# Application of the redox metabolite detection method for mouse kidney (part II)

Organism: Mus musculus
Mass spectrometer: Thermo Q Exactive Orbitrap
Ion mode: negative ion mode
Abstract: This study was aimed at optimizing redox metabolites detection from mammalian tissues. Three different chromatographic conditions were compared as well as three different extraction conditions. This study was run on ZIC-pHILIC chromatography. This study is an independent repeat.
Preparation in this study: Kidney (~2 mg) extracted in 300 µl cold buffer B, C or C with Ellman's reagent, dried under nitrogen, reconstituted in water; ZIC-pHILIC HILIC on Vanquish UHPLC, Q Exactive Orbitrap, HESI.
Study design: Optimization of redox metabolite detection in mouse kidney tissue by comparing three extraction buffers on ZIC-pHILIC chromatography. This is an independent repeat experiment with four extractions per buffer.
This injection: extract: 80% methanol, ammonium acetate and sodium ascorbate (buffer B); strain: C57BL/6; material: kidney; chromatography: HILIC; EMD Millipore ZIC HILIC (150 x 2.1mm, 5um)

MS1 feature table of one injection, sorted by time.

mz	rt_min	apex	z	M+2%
189.088	8.66	1.8e5	-	-
318.131	8.66	1.3e5	-	-
159.066	8.66	8.1e4	-	-
83.013	8.66	7.0e4	-	-
218.950	8.66	6.7e4	-	-
145.123	8.66	5.1e4	-	-
146.961	8.66	5.1e4	-	-
74.025	8.69	7.1e4	-	-
300.120	8.69	6.0e4	-	-
117.056	8.69	4.8e4	-	-
381.102	8.69	4.7e4	-	-
85.029	8.71	2.7e5	-	-
383.101	8.71	8.2e4	-	-
332.057	8.71	8.0e4	-	-
96.985	8.71	7.6e4	-	-
166.044	8.71	6.9e4	-	-
157.051	8.71	6.5e4	-	-
292.016	8.71	5.4e4	-	-
265.148	8.73	1.4e5	-	-
123.061	8.74	4.0e5	-	-
113.036	8.74	2.4e5	-	-
176.044	8.74	1.8e5	-	-
144.975	8.74	1.6e5	-	-
439.149	8.74	1.2e5	1	-
273.073	8.74	1.0e5	-	-
307.084	8.74	1.0e5	-	-
111.009	8.74	8.4e4	-	-
187.061	8.74	7.6e4	-	-
200.054	8.74	7.1e4	-	-
419.067	8.74	6.6e4	-	-
170.997	8.74	6.3e4	-	-
103.004	8.74	5.7e4	-	-
201.038	8.74	5.3e4	-	-
310.724	8.74	4.8e4	3	-
331.555	8.76	3.0e5	1	-
153.017	8.76	2.2e5	-	-
361.007	8.76	2.0e5	1	-
686.103	8.76	1.2e5	1	-
99.009	8.76	1.1e5	-	-
72.993	8.76	8.4e4	-	-
